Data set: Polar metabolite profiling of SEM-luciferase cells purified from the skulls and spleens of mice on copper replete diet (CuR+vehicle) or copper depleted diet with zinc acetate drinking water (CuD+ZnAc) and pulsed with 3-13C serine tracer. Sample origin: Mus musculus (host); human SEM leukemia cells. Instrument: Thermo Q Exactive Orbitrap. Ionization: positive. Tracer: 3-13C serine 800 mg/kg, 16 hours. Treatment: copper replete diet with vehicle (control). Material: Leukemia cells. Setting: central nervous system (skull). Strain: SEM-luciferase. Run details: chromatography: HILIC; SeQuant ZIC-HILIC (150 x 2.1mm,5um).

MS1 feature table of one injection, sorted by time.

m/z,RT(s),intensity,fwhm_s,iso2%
97.076,143,6.0e5,10,-
137.082,143,5.9e5,7,-
217.101,143,5.9e5,10,-
308.941,143,4.9e5,28,-
208.014,143,4.9e5,16,-
119.089,143,4.6e5,42,-
136.086,143,4.6e5,7,-
416.263,143,4.3e5,10,-
514.898,143,3.9e5,13,-
824.524,143,3.1e5,15,-
159.112,143,3.0e5,31,-
297.142,143,2.6e5,7,-
177.111,144,4.3e5,25,-
212.147,145,8.9e5,11,-
748.582,145,2.5e5,7,-
246.236,146,1.1e6,22,-
314.169,146,5.6e5,22,-
121.075,146,5.1e5,9,-
328.190,146,3.3e5,7,-
902.365,146,3.2e5,8,-
158.096,146,3.1e5,54,-
346.217,146,2.9e5,9,-
798.508,146,2.8e5,21,-
89.953,146,2.2e5,14,-
294.106,146,1.9e5,10,-
665.429,148,3.4e5,79,-
152.070,148,3.4e5,26,-
708.511,148,2.9e5,10,-
87.063,148,2.7e5,29,-
149.070,148,2.6e5,8,-
788.511,148,2.3e5,8,-
142.122,149,3.7e5,34,-
158.164,149,3.4e5,37,-
124.075,149,3.1e5,14,-
558.164,149,2.9e5,11,-
182.091,149,2.7e5,13,-
866.607,149,2.6e5,8,-
104.070,150,4.9e5,34,-
819.609,150,3.3e5,24,-
330.250,150,3.0e5,32,-
